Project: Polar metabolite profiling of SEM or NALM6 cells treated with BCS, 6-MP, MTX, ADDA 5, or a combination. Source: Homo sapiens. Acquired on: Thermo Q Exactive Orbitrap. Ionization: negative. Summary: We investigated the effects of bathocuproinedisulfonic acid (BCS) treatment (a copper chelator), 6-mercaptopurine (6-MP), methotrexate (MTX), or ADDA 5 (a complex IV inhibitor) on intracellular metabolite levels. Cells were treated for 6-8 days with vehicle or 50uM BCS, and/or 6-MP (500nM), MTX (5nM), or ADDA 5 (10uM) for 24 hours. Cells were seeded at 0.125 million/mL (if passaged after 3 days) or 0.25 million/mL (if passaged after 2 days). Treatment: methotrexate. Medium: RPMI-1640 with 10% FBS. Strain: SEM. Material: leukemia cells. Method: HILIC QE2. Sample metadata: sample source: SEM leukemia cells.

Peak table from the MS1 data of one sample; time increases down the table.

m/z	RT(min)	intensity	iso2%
369.002	6.19	3.0e5	-
116.027	6.19	3.0e5	-
396.175	6.19	2.8e5	-
245.030	6.19	2.7e5	-
390.049	6.19	2.6e5	-
366.971	6.19	2.6e5	-
255.063	6.19	2.4e5	-
119.026	6.19	2.3e5	-
146.074	6.19	2.2e5	-
185.988	6.19	2.2e5	-
475.001	6.19	2.1e5	-
305.052	6.19	2.1e5	-
214.120	6.19	2.1e5	-
256.047	6.19	2.1e5	-
352.015	6.19	2.0e5	-
335.017	6.24	2.3e6	-
245.015	6.24	2.3e6	-
260.981	6.24	2.1e6	-
232.974	6.24	2.0e6	-
261.981	6.24	2.0e6	-
242.982	6.24	1.5e6	-
233.982	6.24	1.5e6	-
245.982	6.24	1.4e6	-
227.005	6.24	1.2e6	-
274.000	6.24	1.1e6	-
244.974	6.24	6.4e5	-
255.233	6.24	6.1e5	-
230.982	6.24	5.4e5	-
283.264	6.24	4.3e5	-
275.972	6.24	3.2e5	-
123.988	6.24	2.8e5	-
233.031	6.28	2.9e6	-
367.007	6.31	2.7e6	-
555.021	6.31	2.4e6	-
351.012	6.31	2.2e6	-
261.981	6.31	2.0e6	-
395.174	6.31	2.0e6	-
246.024	6.31	1.9e6	-
98.743	6.31	1.8e6	-
426.938	6.31	1.7e6	-
